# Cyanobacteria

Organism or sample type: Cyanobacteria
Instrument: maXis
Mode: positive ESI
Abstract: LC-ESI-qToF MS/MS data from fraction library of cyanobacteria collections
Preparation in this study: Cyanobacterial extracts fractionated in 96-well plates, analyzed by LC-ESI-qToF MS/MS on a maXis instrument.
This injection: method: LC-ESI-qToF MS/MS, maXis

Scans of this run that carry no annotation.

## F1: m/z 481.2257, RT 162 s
No.  m/z  int
1  134.954  700
2  135.003  683
3  160.923  932
4  228.968  666
5  243.100  800
6  279.892  999
7  297.934  700
8  303.101  866
9  317.103  700
10  342.093  733
11  345.839  816
12  346.898  783
13  359.234  666
14  363.056  683
15  383.176  816
16  389.252  683
17  408.205  700
18  410.144  749
19  436.075  716
20  437.156  733
21  464.098  999
22  479.228  866

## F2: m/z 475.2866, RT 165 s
No.  m/z  int
1  133.089  854
2  157.972  725
3  173.077  934
4  234.916  741
5  235.154  950
6  251.090  709
7  314.135  805
8  339.225  967
9  340.113  709
10  357.009  725
11  367.002  757
12  401.233  854
13  402.010  773
14  402.218  999
15  418.206  822
16  426.252  725
17  428.164  918
18  436.715  789
19  456.139  983
20  470.657  854
21  473.182  725
22  473.255  805

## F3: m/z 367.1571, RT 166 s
No.  m/z  int
1  136.975  493
2  139.919  567
3  139.999  752
4  145.104  567
5  147.081  604
6  150.957  493
7  173.080  530
8  191.066  555
9  215.998  666
10  237.101  592
11  249.978  641
12  275.060  580
13  288.961  653
14  308.294  580
15  309.182  580
16  313.147  543
17  318.124  506
18  326.993  530
19  332.328  802
20  348.114  567
21  365.175  999
22  365.269  653

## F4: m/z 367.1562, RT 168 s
No.  m/z  int
1  105.068  919
2  159.078  490
3  172.998  500
4  173.082  490
5  203.054  480
6  204.106  420
7  207.097  420
8  228.137  460
9  232.070  530
10  269.208  530
11  291.170  440
12  306.940  500
13  307.065  470
14  308.976  999
15  309.108  460
16  309.945  480
17  323.157  630
18  327.957  480
19  332.194  480
20  338.251  430
21  349.165  440
22  350.151  510

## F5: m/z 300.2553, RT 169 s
No.  m/z  int
1  118.116  777
2  142.162  694
3  149.132  638
4  162.972  625
5  165.053  694
6  169.034  805
7  177.081  763
8  184.112  611
9  193.126  597
10  208.238  694
11  223.938  625
12  232.034  708
13  232.079  888
14  236.112  861
15  240.985  902
16  243.056  735
17  244.809  791
18  257.245  999
19  267.159  666
20  284.974  625
21  293.729  625
22  298.218  791

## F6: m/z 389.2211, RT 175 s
No.  m/z  int
1  149.022  999
2  150.027  553
3  155.124  553
4  167.041  419
5  214.096  517
6  214.991  428
7  218.109  428
8  227.132  383
9  230.959  785
10  263.113  446
11  271.200  392
12  299.007  401
13  299.093  428
14  310.969  392
15  323.041  482
16  323.194  419
17  331.216  401
18  347.232  446
19  367.082  392
20  387.158  589
21  387.183  865
22  387.234  811

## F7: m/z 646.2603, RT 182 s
No.  m/z  int
1  53.083  35
2  105.072  37
3  110.059  28
4  116.070  70
5  179.102  43
6  214.046  27
7  224.047  45
8  244.132  150
9  245.136  28
10  256.083  27
11  276.159  34
12  280.111  82
13  453.225  42
14  560.301  31
15  596.263  49
16  627.860  30
17  628.300  999
18  628.402  31
19  629.299  383
20  630.297  369
21  630.381  44
22  631.298  120

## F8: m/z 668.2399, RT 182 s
No.  m/z  int
1  135.007  248
2  205.061  221
3  266.126  253
4  277.120  221
5  278.084  212
6  325.144  368
7  328.874  207
8  339.151  672
9  340.150  281
10  363.201  230
11  414.269  207
12  422.190  999
13  424.204  212
14  453.144  207
15  489.294  216
16  521.253  230
17  550.271  253
18  585.237  216
19  588.250  207
20  632.317  575
21  634.313  313
22  650.306  226

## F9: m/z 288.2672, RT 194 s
No.  m/z  int
1  102.091  356
2  118.091  695
3  120.098  561
4  140.106  263
5  140.957  298
6  144.107  239
7  145.102  245
8  147.117  339
9  170.956  274
10  186.928  269
11  220.935  409
12  227.021  280
13  229.079  345
14  244.260  409
15  245.127  292
16  245.264  245
17  259.091  274
18  259.940  245
19  273.215  999
20  286.185  391
21  286.282  491
22  286.308  905

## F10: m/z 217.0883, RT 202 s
No.  m/z  int
1  112.034  448
2  121.009  405
3  125.988  465
4  135.003  344
5  141.000  379
6  141.087  379
7  143.992  344
8  146.103  439
9  154.990  344
10  162.971  379
11  164.974  353
12  178.025  431
13  179.102  353
14  182.051  413
15  188.081  439
16  195.008  370
17  198.979  525
18  203.120  456
19  204.990  379
20  211.042  387
21  215.090  999
22  215.125  715

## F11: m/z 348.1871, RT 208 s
No.  m/z  int
1  109.103  194
2  136.117  119
3  138.055  184
4  156.032  115
5  159.122  137
6  164.035  112
7  169.977  122
8  180.030  144
9  207.215  128
10  213.157  144
11  218.176  137
12  232.177  125
13  251.152  144
14  251.182  122
15  270.208  112
16  296.744  137
17  305.141  115
18  307.262  147
19  330.205  999
20  331.203  437
21  332.209  137
22  346.206  112

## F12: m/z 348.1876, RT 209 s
No.  m/z  int
1  164.035  24
2  184.172  20
3  251.170  26
4  309.704  20
5  330.204  999
6  330.835  24
7  331.205  211
8  332.212  44

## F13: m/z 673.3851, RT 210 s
No.  m/z  int
1  138.058  48
2  160.039  39
3  164.030  41
4  232.031  43
5  236.902  42
6  250.044  55
7  308.232  41
8  330.207  407
9  331.207  97
10  332.206  41
11  340.227  42
12  348.167  48
13  348.214  999
14  349.216  120
15  406.206  49
16  413.209  48
17  413.998  43
18  462.091  40
19  475.288  45
20  494.073  39
21  542.107  54
22  626.939  43

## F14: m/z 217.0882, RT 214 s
No.  m/z  int
1  107.002  999
2  113.965  526
3  116.106  565
4  139.074  684
5  140.137  526
6  140.998  710
7  149.954  526
8  151.983  644
9  155.963  657
10  157.013  539
11  159.012  710
12  159.062  684
13  169.174  486
14  175.120  618
15  176.978  592
16  184.094  486
17  191.160  526
18  195.036  513
19  195.100  762
20  196.958  578
21  210.112  657
22  215.085  552

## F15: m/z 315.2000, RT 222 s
No.  m/z  int
1  101.003  333
2  111.120  447
3  141.054  342
4  141.109  333
5  147.115  307
6  155.067  359
7  165.046  342
8  189.171  447
9  207.001  342
10  207.903  420
11  232.929  412
12  232.987  517
13  237.146  333
14  259.172  385
15  259.210  315
16  264.141  342
17  269.928  350
18  275.114  403
19  291.110  315
20  296.214  605
21  313.210  999
22  313.320  377

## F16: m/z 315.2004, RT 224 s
No.  m/z  int
1  85.041  304
2  123.082  398
3  131.084  261
4  133.064  311
5  137.001  268
6  178.945  268
7  190.979  326
8  203.018  362
9  219.006  391
10  222.189  319
11  230.960  333
12  236.006  398
13  237.151  290
14  239.166  999
15  240.163  311
16  248.964  304
17  272.280  304
18  272.953  369
19  294.962  587
20  313.212  905

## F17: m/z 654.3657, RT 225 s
No.  m/z  int
1  120.876  300
2  277.227  360
3  296.156  360
4  309.243  300
5  314.132  300
6  327.009  338
7  338.971  308
8  368.896  435
9  374.962  285
10  403.405  300
11  404.141  330
12  455.300  893
13  456.314  308
14  465.069  345
15  508.357  999
16  509.364  541
17  510.370  285
18  539.947  285
19  571.237  428
20  584.485  300
21  608.777  345
22  628.336  338

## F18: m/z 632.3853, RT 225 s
No.  m/z  int
1  93.071  112
2  135.119  104
3  137.131  96
4  142.087  127
5  144.100  270
6  147.121  114
7  179.137  118
8  205.196  114
9  233.237  112
10  271.241  106
11  307.276  96
12  361.936  106
13  373.250  102
14  379.258  100
15  432.345  154
16  449.916  137
17  450.359  247
18  486.376  999
19  487.383  376
20  488.389  133
21  507.170  96
22  527.135  96

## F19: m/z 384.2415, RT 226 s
No.  m/z  int
1  97.065  97
2  121.067  77
3  131.093  94
4  135.077  77
5  142.087  99
6  144.101  189
7  160.130  88
8  167.142  159
9  180.067  103
10  188.966  79
11  223.163  86
12  226.109  81
13  230.960  79
14  292.228  81
15  305.177  79
16  324.965  96
17  331.231  101
18  337.047  90
19  343.192  107
20  366.165  82
21  366.263  999
22  367.271  154

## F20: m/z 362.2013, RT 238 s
No.  m/z  int
1  96.074  100
2  137.103  96
3  158.966  177
4  160.110  90
5  193.157  75
6  205.093  90
7  226.949  83
8  233.096  96
9  252.986  83
10  265.183  113
11  282.094  88
12  310.104  77
13  316.219  111
14  321.167  103
15  344.218  999
16  345.222  194
17  360.325  90

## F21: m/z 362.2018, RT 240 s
No.  m/z  int
1  164.034  50
2  226.953  35
3  267.065  23
4  283.013  21
5  296.186  22
6  298.107  21
7  344.220  999
8  345.223  228
9  346.219  43

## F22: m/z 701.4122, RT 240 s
No.  m/z  int
1  143.125  46
2  174.089  50
3  177.087  55
4  194.068  47
5  247.166  52
6  292.054  58
7  310.114  52
8  339.241  46
9  344.218  388
10  345.228  92
11  362.228  999
12  363.232  291
13  364.236  88
14  365.275  56
15  384.216  88
16  475.731  57
17  485.115  69
18  520.296  53
19  547.308  47
20  565.228  95
21  581.127  51
22  635.427  49

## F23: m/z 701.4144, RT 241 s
No.  m/z  int
1  114.056  21
2  194.080  36
3  277.177  31
4  322.239  48
5  344.219  483
6  345.222  144
7  346.223  26
8  362.231  999
9  363.234  276
10  364.237  60
11  384.210  29
12  385.231  25
13  406.243  23
14  476.425  20
15  566.359  27

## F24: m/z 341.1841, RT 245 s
No.  m/z  int
1  95.086  59
2  109.099  34
3  114.054  181
4  116.070  58
5  131.093  34
6  137.098  40
7  142.051  36
8  179.179  101
9  193.124  32
10  212.133  48
11  240.123  40
12  260.933  37
13  266.213  40
14  267.212  50
15  276.243  44
16  284.243  43
17  299.279  32
18  307.119  39
19  315.191  34
20  322.237  999
21  323.242  346
22  324.248  52

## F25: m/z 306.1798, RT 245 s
No.  m/z  int
1  118.032  999
2  123.122  779
3  132.990  813
4  138.051  762
5  172.098  762
6  218.947  678
7  219.876  609
8  228.102  728
9  233.890  830
10  240.086  830
11  248.952  592
12  251.936  863
13  252.211  847
14  263.078  762
15  264.024  762
16  264.940  644
17  265.170  762
18  271.932  762
19  283.074  728
20  289.138  627
21  291.202  695

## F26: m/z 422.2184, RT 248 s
No.  m/z  int
1  166.085  130
2  167.049  67
3  183.145  85
4  192.094  82
5  197.081  71
6  220.942  112
7  221.099  172
8  222.109  141
9  233.100  88
10  234.112  66
11  274.135  67
12  276.085  74
13  276.118  67
14  286.883  87
15  306.132  999
16  307.126  223
17  313.678  85
18  314.961  85
19  358.124  83
20  404.240  106
21  405.258  67
22  420.248  74

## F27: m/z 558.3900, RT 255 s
No.  m/z  int
1  133.098  253
2  144.102  423
3  293.208  173
4  300.920  147
5  321.263  163
6  368.032  183
7  376.914  151
8  430.345  179
9  471.081  147
10  486.402  179
11  486.720  154
12  504.403  308
13  505.400  301
14  505.417  272
15  522.411  621
16  523.422  288
17  524.437  151
18  535.324  160
19  536.498  183
20  540.426  999
21  541.425  458
22  542.421  154

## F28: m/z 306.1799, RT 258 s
No.  m/z  int
1  95.082  420
2  107.086  523
3  109.068  513
4  109.105  401
5  114.055  924
6  116.070  663
7  135.119  467
8  138.053  504
9  138.076  383
10  147.117  411
11  165.164  896
12  193.153  999
13  209.149  401
14  242.115  420
15  264.066  420
16  265.199  401
17  273.121  448
18  284.300  439
19  285.002  411
20  288.233  476
21  288.259  551
22  289.243  485

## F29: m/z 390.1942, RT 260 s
No.  m/z  int
1  140.896  94
2  149.025  74
3  164.032  152
4  219.089  73
5  233.157  66
6  279.163  86
7  282.147  79
8  286.236  76
9  293.699  73
10  308.225  123
11  309.201  71
12  311.265  149
13  328.180  74
14  330.204  999
15  331.211  238
16  332.217  82
17  341.122  81
18  348.970  70
19  357.194  113
20  363.217  74
21  371.235  66
22  387.257  79

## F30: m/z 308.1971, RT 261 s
No.  m/z  int
1  100.967  404
2  109.106  478
3  116.072  967
4  121.099  425
5  124.120  500
6  149.137  574
7  152.959  553
8  165.161  489
9  166.165  372
10  175.144  478
11  183.097  574
12  193.163  446
13  203.070  393
14  239.140  446
15  267.069  404
16  274.929  404
17  277.035  436
18  288.236  436
19  292.089  393
20  306.157  457
21  306.202  999

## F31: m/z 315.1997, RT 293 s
No.  m/z  int
1  125.097  708
2  135.045  695
3  142.996  455
4  162.100  708
5  162.975  480
6  164.087  468
7  166.065  910
8  187.111  506
9  223.213  645
10  227.055  594
11  230.969  582
12  235.002  392
13  248.895  455
14  276.085  519
15  294.952  531
16  313.089  480
17  313.208  999
18  313.269  556

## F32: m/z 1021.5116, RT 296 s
No.  m/z  int
1  234.152  437
2  338.872  624
3  357.243  487
4  418.224  574
5  427.902  450
6  494.357  524
7  511.210  500
8  680.379  624
9  841.730  474
10  855.238  562
11  867.846  537
12  870.838  637
13  898.233  649
14  898.352  500
15  903.620  450
16  910.000  512
17  942.356  587
18  943.984  999
19  949.914  862
20  962.291  562
21  967.513  512
22  976.818  524

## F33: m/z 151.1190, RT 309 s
No.  m/z  int
1  70.945  181
2  102.938  139
3  108.904  143
4  120.078  310
5  134.095  460
6  135.102  999
7  136.107  84
8  149.120  191

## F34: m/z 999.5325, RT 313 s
No.  m/z  int
1  165.107  584
2  220.100  576
3  235.147  678
4  263.137  753
5  267.173  694
6  281.187  999
7  298.215  491
8  333.184  737
9  370.238  838
10  391.242  432
11  412.278  618
12  415.234  466
13  418.239  703
14  470.299  432
15  592.371  542
16  702.376  423
17  783.554  457
18  889.602  449
19  930.374  449
20  949.925  432
21  975.916  491
22  981.593  508

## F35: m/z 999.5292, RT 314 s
No.  m/z  int
1  100.111  339
2  133.979  333
3  164.106  535
4  171.113  327
5  227.139  446
6  263.139  642
7  264.142  333
8  274.140  321
9  281.185  999
10  298.216  387
11  313.223  333
12  333.181  856
13  342.248  363
14  351.181  369
15  384.078  339
16  418.234  541
17  422.268  339
18  638.404  363
19  667.431  321
20  701.111  381
21  702.397  464
22  797.691  428

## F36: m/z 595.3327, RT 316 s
No.  m/z  int
1  136.001  321
2  226.953  805
3  241.979  433
4  262.862  291
5  291.239  306
6  292.232  328
7  309.197  373
8  320.191  298
9  337.204  328
10  388.846  313
11  411.925  283
12  429.983  403
13  462.841  276
14  467.243  350
15  484.783  335
16  521.255  350
17  533.382  999
18  534.380  507
19  547.239  283
20  551.399  858
21  570.258  335
22  572.593  298

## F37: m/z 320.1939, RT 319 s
No.  m/z  int
1  91.052  742
2  116.069  514
3  160.116  685
4  173.135  514
5  176.027  614
6  188.127  685
7  201.115  714
8  221.164  742
9  234.934  643
10  242.290  814
11  275.199  514
12  277.001  500
13  301.224  685
14  317.218  500
15  318.212  999

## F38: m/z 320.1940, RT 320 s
No.  m/z  int
1  72.074  375
2  105.916  375
3  114.069  552
4  126.060  479
5  153.060  489
6  177.129  385
7  190.136  510
8  198.954  468
9  210.115  572
10  220.936  385
11  242.281  708
12  244.160  552
13  245.077  427
14  248.246  447
15  253.930  562
16  260.863  458
17  263.155  447
18  277.218  531
19  283.925  406
20  290.052  416
21  301.215  468
22  318.212  999

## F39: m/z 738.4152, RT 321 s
No.  m/z  int
1  216.133  689
2  226.947  494
3  265.968  506
4  308.145  482
5  324.145  609
6  325.144  712
7  380.168  815
8  386.886  517
9  394.322  482
10  419.861  471
11  433.869  482
12  456.238  529
13  552.389  689
14  553.395  735
15  590.145  517
16  593.296  506
17  602.055  758
18  606.873  609
19  643.270  482
20  648.437  839
21  656.528  506
22  666.448  999

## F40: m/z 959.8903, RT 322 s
No.  m/z  int
1  216.930  708
2  226.947  781
3  294.938  836
4  319.234  745
5  329.257  999
6  346.210  818
7  355.834  781
8  376.956  745
9  478.834  636
10  507.295  690
11  521.731  690
12  601.006  726
13  734.013  672
14  764.789  908
15  773.783  636
16  787.469  636
17  797.303  690
18  818.139  818
19  880.800  726
20  902.513  690
21  935.558  763
22  957.574  563

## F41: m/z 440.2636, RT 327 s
No.  m/z  int
1  109.099  37
2  111.078  42
3  114.057  34
4  123.118  69
5  133.126  49
6  138.105  39
7  149.020  37
8  150.096  40
9  165.167  67
10  212.122  36
11  228.124  127
12  230.138  92
13  262.215  37
14  308.234  46
15  341.870  35
16  344.340  41
17  421.293  37
18  422.291  999
19  423.292  305
20  424.297  37
21  437.239  78
22  438.310  45

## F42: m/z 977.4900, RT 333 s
No.  m/z  int
1  133.981  758
2  158.964  775
3  226.956  775
4  239.962  895
5  243.948  809
6  302.891  895
7  331.959  758
8  378.987  879
9  404.016  723
10  520.296  758
11  569.123  792
12  630.532  895
13  790.083  827
14  847.424  741
15  854.220  792
16  868.291  723
17  905.121  775
18  912.372  861
19  917.897  879
20  921.185  775
21  925.005  999
22  946.633  999

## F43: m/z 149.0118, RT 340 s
No.  m/z  int
1  118.071  253
2  120.077  404
3  123.080  247
4  123.963  180
5  128.018  258
6  130.970  309
7  134.096  298
8  135.106  999
9  136.106  253

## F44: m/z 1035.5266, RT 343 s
No.  m/z  int
1  257.104  683
2  428.226  753
3  429.236  771
4  449.772  841
5  519.842  683
6  527.308  859
7  712.875  823
8  917.842  701
9  929.021  613
10  930.695  999
11  934.572  631
12  944.977  649
13  972.227  631
14  1028.787  473
15  1033.473  649

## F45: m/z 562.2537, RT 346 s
No.  m/z  int
1  138.055  540
2  142.165  528
3  194.076  919
4  222.091  528
5  226.953  563
6  254.130  505
7  329.160  540
8  357.209  597
9  358.191  563
10  376.214  999
11  378.096  632
12  380.160  827
13  387.184  505
14  433.794  540
15  467.190  505
16  490.268  896
17  491.281  781
18  521.190  517
19  523.983  517
20  526.271  540
21  526.819  586
22  539.734  597

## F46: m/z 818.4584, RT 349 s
No.  m/z  int
1  120.988  68
2  159.120  96
3  215.181  94
4  230.142  81
5  233.229  124
6  330.192  141
7  331.191  89
8  353.901  69
9  376.323  72
10  378.779  69
11  428.240  98
12  618.438  159
13  636.446  201
14  637.435  90
15  654.456  165
16  655.458  81
17  672.469  999
18  673.469  400
19  674.472  131
20  675.461  117
21  684.835  68
22  730.708  72

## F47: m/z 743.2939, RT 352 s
No.  m/z  int
1  172.019  549
2  182.160  649
3  196.019  537
4  277.082  999
5  281.134  986
6  317.151  549
7  360.175  612
8  406.965  549
9  410.190  587
10  489.186  599
11  497.245  562
12  499.243  637
13  507.174  662
14  555.171  562
15  599.208  549
16  635.413  537
17  647.329  662
18  675.304  574
19  693.315  724
20  695.780  599
21  707.343  649
22  725.339  774

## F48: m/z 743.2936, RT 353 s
No.  m/z  int
1  140.047  255
2  154.121  460
3  163.154  275
4  239.027  360
5  241.030  260
6  265.971  260
7  277.041  320
8  280.053  260
9  315.113  320
10  359.154  999
11  368.218  430
12  377.172  524
13  378.178  405
14  383.217  260
15  409.195  410
16  494.188  270
17  499.181  265
18  503.198  485
19  581.191  390
20  594.231  305
21  614.252  285
22  727.340  305

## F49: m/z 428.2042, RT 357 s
No.  m/z  int
1  125.066  152
2  211.083  143
3  221.119  149
4  226.952  371
5  246.931  146
6  251.198  171
7  254.082  168
8  282.896  146
9  311.194  155
10  317.257  174
11  324.252  162
12  346.231  244
13  367.186  174
14  368.216  999
15  369.219  165
16  370.221  171
17  374.254  168
18  387.341  174
19  404.236  190
20  422.225  152
21  425.263  206
22  426.243  219

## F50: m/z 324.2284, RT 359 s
No.  m/z  int
1  97.069  452
2  109.103  521
3  116.068  845
4  125.092  410
5  151.107  461
6  182.199  418
7  191.184  384
8  198.099  367
9  209.195  999
10  230.014  376
11  258.071  401
12  278.091  384
13  282.903  324
14  284.941  316
15  285.186  410
16  285.270  307
17  286.320  384
18  303.278  367
19  310.314  324
20  322.249  273

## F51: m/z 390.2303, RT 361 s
No.  m/z  int
1  109.990  320
2  149.023  297
3  150.025  320
4  164.068  335
5  166.083  999
6  167.046  351
7  167.086  374
8  175.067  328
9  222.107  572
10  293.167  366
11  302.824  305
12  313.187  335
13  325.100  412
14  326.249  282
15  327.258  427
16  330.261  290
17  332.220  328
18  364.237  267

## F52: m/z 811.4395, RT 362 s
No.  m/z  int
1  135.005  95
2  177.116  91
3  278.251  89
4  346.237  355
5  347.239  98
6  368.215  854
7  369.224  145
8  390.251  185
9  396.240  91
10  403.880  98
11  406.258  187
12  407.254  145
13  409.268  102
14  426.247  87
15  428.238  999
16  429.239  372
17  431.287  100
18  463.945  98
19  549.344  89
20  610.348  100
21  690.442  95
22  708.452  160

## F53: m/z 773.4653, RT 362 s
No.  m/z  int
1  222.112  33
2  242.939  21
3  309.200  33
4  325.250  33
5  326.252  44
6  346.236  143
7  384.270  29
8  390.260  599
9  391.263  180
10  392.266  38
11  406.256  999
12  407.257  233
13  407.451  26
14  408.260  47
15  409.266  24
16  409.784  21
17  462.930  24
18  771.486  91

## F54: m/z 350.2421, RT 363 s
No.  m/z  int
1  95.084  173
2  96.959  213
3  98.099  176
4  111.080  176
5  114.061  173
6  135.116  158
7  137.138  187
8  140.108  158
9  142.051  154
10  142.087  999
11  143.093  309
12  144.100  500
13  163.142  184
14  165.143  224
15  179.180  162
16  189.171  437
17  207.174  643
18  276.138  213
19  294.245  301
20  304.224  165
21  335.274  180
22  335.299  162

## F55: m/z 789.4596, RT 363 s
No.  m/z  int
1  309.209  37
2  346.237  48
3  347.236  53
4  406.256  999
5  407.259  191
6  408.262  61
7  561.316  21

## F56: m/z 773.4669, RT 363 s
No.  m/z  int
1  222.108  55
2  309.200  48
3  346.235  97
4  347.233  27
5  384.277  32
6  390.262  683
7  391.261  203
8  392.267  29
9  406.255  999
10  406.321  29
11  407.257  229
12  408.264  66
13  771.488  93

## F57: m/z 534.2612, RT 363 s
No.  m/z  int
1  194.078  656
2  195.084  174
3  233.150  119
4  262.059  114
5  308.145  910
6  309.153  183
7  322.130  158
8  323.128  181
9  324.141  240
10  330.204  969
11  331.206  359
12  348.210  169
13  380.168  873
14  381.164  242
15  444.273  373
16  445.275  128
17  462.280  999
18  463.282  340
19  466.546  117
20  516.288  222
21  517.289  155
22  531.340  171

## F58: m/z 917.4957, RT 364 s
No.  m/z  int
1  309.162  57
2  380.161  149
3  381.171  54
4  390.262  99
5  391.270  56
6  413.303  70
7  428.240  52
8  460.985  53
9  462.280  95
10  464.284  57
11  494.941  49
12  517.283  76
13  534.303  999
14  535.180  58
15  535.306  198
16  535.674  50
17  536.304  145
18  548.319  77
19  653.132  49
20  684.797  53
21  842.480  51
22  859.531  53

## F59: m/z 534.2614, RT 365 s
No.  m/z  int
1  164.030  142
2  176.066  104
3  194.079  376
4  227.089  232
5  281.101  106
6  308.147  999
7  309.149  182
8  310.156  114
9  324.142  202
10  330.202  998
11  331.208  307
12  348.215  347
13  349.213  117
14  380.169  381
15  381.167  167
16  444.270  429
17  445.270  255
18  462.281  812
19  463.292  168
20  516.292  146
21  517.316  112
22  532.346  109

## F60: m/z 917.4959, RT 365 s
No.  m/z  int
1  95.004  139
2  335.190  130
3  342.194  136
4  355.152  133
5  390.264  228
6  391.268  205
7  392.258  145
8  411.913  126
9  432.863  202
10  451.047  136
11  462.293  136
12  474.941  199
13  484.257  142
14  517.283  130
15  524.803  142
16  534.304  999
17  534.400  269
18  535.303  708
19  568.250  130
20  789.975  281
21  838.967  145
22  891.133  130
